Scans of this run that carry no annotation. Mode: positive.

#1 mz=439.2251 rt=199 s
strong (>30%): 110.0718 112.0834 115.0867 129.1015 175.1182 209.0963 215.1397 226.1173 240.1405 244.1691 255.1442 268.1376 272.1707
medium (5-30%): 120.0606 120.0816 140.0813 143.1214 156.0762 157.1339 158.0897 169.0744 169.0978 185.1009 198.1226 199.0992 201.1230 217.1181 227.1071 229.1282 229.1535 251.1155 267.1030 275.1770 286.1300 352.1847 356.1453

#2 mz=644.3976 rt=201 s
strong (>30%): 171.1492 199.1440 240.1322
medium (5-30%): 159.0766 169.0961 172.1526 185.1298 187.1103 189.1232 200.1467 201.1250 215.1388 227.1367 241.1358 245.1136 258.1434 259.1395 268.1604 272.1564 286.1726 298.2112 329.2134 339.2018 340.2036 343.2309 347.1922 357.2131 358.2170 367.2304 371.2291 385.2206 385.2499 438.2667 456.2795 457.2873 470.2960

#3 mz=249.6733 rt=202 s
strong (>30%): 175.1184
medium (5-30%): 110.0696 112.0869 116.0691 120.0774 130.0964 140.0804 143.0833 156.0736 157.1062 158.0919 176.1198 185.1030 195.1121 199.1809 207.0748 210.1320 212.1384 213.1252 235.1189 237.1278
weak (<5%): 114.0555 115.0886 135.0803 137.0421 149.1025 152.0586 152.1251 153.0588 181.1356 191.1413 194.0942 194.1326 209.1011 209.1336 234.1358

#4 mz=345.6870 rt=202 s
strong (>30%): 187.1428 201.1229
medium (5-30%): 110.0713 114.0648 129.1034 136.0741 142.1207 143.1207 156.0760 188.1485 199.1750 201.0937 215.1388 229.1138 233.1482 244.1676
weak (<5%): 101.0730 106.0495 120.0810 147.1151 169.1331 173.1295 175.1191 183.1129 197.1302 202.1313 223.1084 226.1066 243.1402 244.1289

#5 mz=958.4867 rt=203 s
strong (>30%): 474.2514 485.2348 584.3028 811.4292 958.4875
medium (5-30%): 228.1329 244.0914 283.1040 286.1412 299.1669 299.2095 327.2009 343.1562 357.1782 372.1445 396.1861 398.2385 414.2019 457.2494 467.2247 471.2202 475.2542 482.2683 486.2372 539.2813 545.2929 556.3043 566.2927 570.2874 585.3048 641.3297 680.3209 698.3474 783.4355 793.4351 812.4359

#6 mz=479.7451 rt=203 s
strong (>30%): 120.0799 130.0500 143.1181 148.0598 155.0810 229.1533
medium (5-30%): 102.0535 127.0837 129.1030 136.0769 156.0781 169.0965 171.1111 173.1285 183.1115 187.1052 197.1321 201.1242 217.1057 219.1439 227.1042 228.1363 242.1495 244.0881 244.1595 253.1135 255.1389 261.1445 283.0999 286.1292 295.1301 297.1528 312.1542 355.1537 357.1771 396.1766

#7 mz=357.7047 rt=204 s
strong (>30%): 129.1022 201.1228 244.1649
medium (5-30%): 102.0526 116.0686 130.0861 136.0750 141.1023 147.1122 155.1174 156.0777 156.1054 181.0983 183.1120 195.0780 197.1640 200.1378 209.0925 215.1391 226.1157 226.1537 227.1369 229.1189 229.1578 242.1870 245.1691 268.1455 355.1954
weak (<5%): 110.0740 114.0641 115.0871 173.0740 175.1149 272.1360 355.1513 356.1935

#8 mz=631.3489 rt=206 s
strong (>30%): 229.1541 256.1645
medium (5-30%): 143.0824 180.1012 181.0947 185.1297 197.1290 211.1439 213.1244 217.1159 225.1221 228.1707 230.1611 244.0957 245.1012 257.1654 261.1261 289.1177 311.2055 312.1906 332.1580 339.2054 360.1573 376.1898 403.1995 404.2072 567.3484 631.3500
weak (<5%): 115.0874 183.1467 219.0789 238.1529 239.1359 256.1025 267.1323 290.1151

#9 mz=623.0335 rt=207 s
strong (>30%): 477.9885 540.0069 558.0175 623.0302
medium (5-30%): 289.9443 331.9493 333.9485 351.9615 393.9735 413.9764 415.9710 455.9863 457.9849 475.9938 478.9879 541.0103
weak (<5%): 120.0816 125.9912 215.1382 291.9366 349.9641 353.9562 373.9630 391.9733 395.9661 559.0150

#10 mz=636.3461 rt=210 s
strong (>30%): 185.1645 213.1619 261.1171 261.1611
medium (5-30%): 120.0798 146.1659 186.1706 187.1093 201.1222 213.0803 214.1621 215.1410 227.0647 227.1699 229.1215 229.1537 233.1622 242.1501 243.1051 244.0912 244.1667 262.1580 270.1796 302.1679 357.1773 358.1903 366.2300 374.2060 374.2392 391.2683 459.2559 502.2124 558.3235 583.2712 634.3177 634.3578

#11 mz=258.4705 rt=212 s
strong (>30%): 110.0710 195.0873 215.1393 249.1319
medium (5-30%): 111.0706 112.0828 114.0648 115.0720 120.0825 122.0736 125.0704 130.0496 140.1033 149.0277 156.0772 166.0583 167.0907 169.1360 175.1092 176.1183 183.1451 187.0760 187.1451 212.1111 213.1243 216.1458 221.1375 223.0826 225.1246 231.1252 232.1068 248.1133 250.1402 255.1356
weak (<5%): 129.1073 157.1048

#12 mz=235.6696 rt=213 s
strong (>30%): 110.0712 229.1536
medium (5-30%): 102.0575 111.0745 111.0903 112.0902 114.0688 116.0638 120.0789 125.0769 129.1011 136.0832 144.0850 147.1127 156.0730 158.0887 164.1217 165.1385 166.0625 167.0941 169.1690 175.0887 175.1207 183.1441 207.1365 208.1494 209.0845 209.1285 210.1448 215.1428 220.1071 223.1529 226.1493 227.1121 230.1577 234.1281

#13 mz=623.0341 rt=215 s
strong (>30%): 477.9885 540.0057 623.0331
medium (5-30%): 125.9911 289.9424 331.9538 351.9604 353.9529 393.9710 413.9764 415.9688 455.9852 475.9945 478.9905 541.0110 558.0148
weak (<5%): 204.9712 287.9450 290.9332 329.9597 333.9506 349.9637 352.9424 373.9658 395.9690 416.9659 457.9812 559.0233

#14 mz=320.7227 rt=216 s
strong (>30%): 143.1182 244.1647
medium (5-30%): 110.0706 120.0838 129.1015 130.0864 147.1116 185.1646 199.1771 209.1287 226.1546 245.1696
weak (<5%): 114.0676 136.0754 156.0784 171.1049 183.1507 201.1265 211.1426 213.1618 227.1554 272.1548

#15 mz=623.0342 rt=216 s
strong (>30%): 477.9889 540.0065 558.0179 623.0334
medium (5-30%): 120.0810 289.9444 331.9529 351.9619 353.9536 393.9698 413.9780 415.9723 455.9860 457.9832 475.9915 478.9852 541.0104
weak (<5%): 204.9742 229.1545 247.9334 269.9341 287.9460 290.9271 291.9437 329.9606 333.9507 352.9471 391.9710 395.9806 411.9817 416.9566 559.0140

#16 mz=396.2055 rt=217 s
strong (>30%): 136.0762 183.0567 185.1636 229.1536 302.1132
medium (5-30%): 110.0689 114.0649 115.0869 120.0774 128.0725 129.0983 130.0643 143.1170 145.0773 157.0762 171.1159 172.0855 175.0847 182.0468 183.1497 184.0564 185.0704 200.0810 201.1241 211.1476 213.1610 233.1269 235.1145 235.1443 244.1619 260.1392 272.1264 278.1518 284.0973 297.1360 304.1268

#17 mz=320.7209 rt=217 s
strong (>30%): 143.1187 244.1637
medium (5-30%): 110.0710 120.0810 129.1026 130.0844 144.1207 147.1113 156.0726 171.1143 185.1324 185.1656 199.1734 226.1577 229.1557 244.1132 245.1688
weak (<5%): 101.1095 114.0641 130.0522 136.0670 137.0469 171.0964 191.1124 194.1288 201.1102 211.1433 225.1007 225.1766 227.1596 235.1201 246.1543 254.1576 259.1620 272.1735 288.1961

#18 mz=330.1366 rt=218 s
strong (>30%): 120.0804 122.0699 149.0238 269.1370
medium (5-30%): 95.0597 103.0538 110.0710 112.0759 121.0640 121.0827 131.0483 133.0385 135.1147 136.0721 143.1197 149.1088 149.1307 150.0652 159.1026 163.1113 164.1137 175.1200 177.1261 185.1325 205.0909 205.1228 215.0862 218.0922 228.0752 252.1131 253.1396 270.9575 283.1067 290.9519 298.1384 309.1347

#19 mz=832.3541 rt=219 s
strong (>30%): 219.1392 270.1076 344.1521 522.2162
medium (5-30%): 120.0803 136.0742 155.0808 191.1438 201.1227 213.1596 215.1389 217.1202 220.1413 227.1701 229.1550 235.0992 243.1318 244.1308 253.1204 260.0974 263.1026 271.0994 283.1351 320.1276 342.1296 345.1497 366.1356 389.1800 390.1760 417.1746 418.1725 457.2333 471.2378 523.2178 524.2189 570.3265

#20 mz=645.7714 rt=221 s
strong (>30%): 245.1125
medium (5-30%): 120.0781 138.0569 191.1441 202.0540 203.2198 215.1367 219.0788 219.1376 229.1539 246.1143 270.1112 302.1320 344.1459 346.1624 382.1416 500.2173 501.2173 518.2212
weak (<5%): 155.0831 201.1226 231.1101 249.1215 345.1563 366.1377 384.1411 389.1870 417.1748 529.2023

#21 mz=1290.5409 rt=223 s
strong (>30%): 518.2285 762.3278 763.3204 1046.4315 1047.4305 1290.5409
medium (5-30%): 219.0739 219.1357 229.1560 245.1074 344.1495 345.1514 345.1913 346.1559 362.1703 382.1425 389.1779 417.1512 417.1801 473.2740 500.2228 501.2028 519.2330 529.2063 530.2177 626.2479 631.2751 764.3392 800.3116 909.4073 910.3967 945.3696 945.4059 946.4031 1028.4153 1048.4564

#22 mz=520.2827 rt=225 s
strong (>30%): 120.0799 199.1782
medium (5-30%): 110.0745 121.0851 136.0756 155.0768 156.0714 173.1315 175.0725 180.0981 183.1135 185.0924 187.1040 187.1446 189.1242 191.1158 198.1279 201.1084 201.1232 212.1241 213.0970 215.1415 219.1131 226.1197 227.1452 227.1748 229.1554 230.1292 233.1635 235.1113 243.1222 244.1493 261.1256 262.1475 263.1342 294.1443

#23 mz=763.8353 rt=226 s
strong (>30%): 219.0788 219.1382 344.1491 382.1414 481.2398
medium (5-30%): 120.0800 138.0533 156.0765 166.0513 202.0535 203.0538 220.0837 220.1419 229.1142 229.1541 230.1110 231.1011 255.1508 283.1353 311.1347 326.1761 330.1396 345.1522 350.1705 366.1365 383.1488 384.1453 400.1054 406.1238 486.1613 501.2137 502.2451 529.2211 530.2023 582.2917 744.3052

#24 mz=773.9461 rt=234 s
strong (>30%): 462.2653 480.2758
medium (5-30%): 337.2507 463.2684 464.2657 481.2790 498.2864 499.2895 516.2967
weak (<5%): 338.2542 482.2773 517.3028

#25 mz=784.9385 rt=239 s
strong (>30%): 462.2650 480.2774 538.2778 539.2823
medium (5-30%): 337.2500 413.2625 463.2691 464.2669 481.2811 484.2458 498.2890 499.2957 502.2566 516.2963 520.2631 521.2667 540.2794
weak (<5%): 319.2434 338.2513 395.2518 482.2776 503.2622

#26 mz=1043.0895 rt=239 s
strong (>30%): 462.2657 480.2767 498.2883 499.2871 516.2978 538.2800 539.2835 1031.5946 1032.5973
medium (5-30%): 463.2665 464.2660 481.2773 482.2819 500.2897 517.3027 518.3030 520.2729 533.3279 540.2748 1033.5923 1034.5967
weak (<5%): 337.2513 534.3326 1013.5891 1014.5770 1035.5793

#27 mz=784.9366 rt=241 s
strong (>30%): 462.2653 480.2748 538.2798
medium (5-30%): 337.2524 338.2544 413.2654 463.2713 464.2667 481.2801 484.2515 498.2863 499.2888 502.2576 516.3021 520.2698 521.2745 539.2827 540.2817
weak (<5%): 319.2424 395.2542 482.2781 522.2783

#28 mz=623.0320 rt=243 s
strong (>30%): 477.9898 540.0059 558.0162 623.0306
medium (5-30%): 287.9445 289.9451 331.9530 351.9600 353.9547 393.9702 413.9741 415.9706 455.9853 457.9825 475.9949 478.9913 541.0103
weak (<5%): 125.9919 248.9813 269.9357 290.9282 291.9394 329.9566 333.9498 373.9609 395.9654 476.9998 559.0165

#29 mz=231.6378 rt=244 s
strong (>30%): 126.0225 145.0967
medium (5-30%): 105.0701 107.0835 108.0111 109.1009 127.0256 128.0217 131.0843 133.0962 147.1151 157.0948 158.1055 159.1171 169.0986 170.1052 171.1127 172.1276 173.0823 181.1014 183.1221 185.1319 197.1363 199.1209 199.1500 201.1608 209.1328 210.1382 211.1486 213.1210 213.1617 214.1508 215.1860 225.1577 227.1615 227.1796

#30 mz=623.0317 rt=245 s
strong (>30%): 477.9891 540.0062 558.0174 623.0316
medium (5-30%): 289.9439 331.9504 351.9590 353.9554 393.9713 413.9776 415.9716 455.9854 457.9852 475.9915 478.9864 541.0100
weak (<5%): 287.9461 290.9256 291.9390 329.9591 333.9498 349.9625 352.9438 373.9668 395.9684 559.0190

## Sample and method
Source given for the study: animalia
Acquired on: maXis
Preparation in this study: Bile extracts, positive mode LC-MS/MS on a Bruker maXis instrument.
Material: bile
Method: positive mode LC-MS/MS, maXis
Dataset: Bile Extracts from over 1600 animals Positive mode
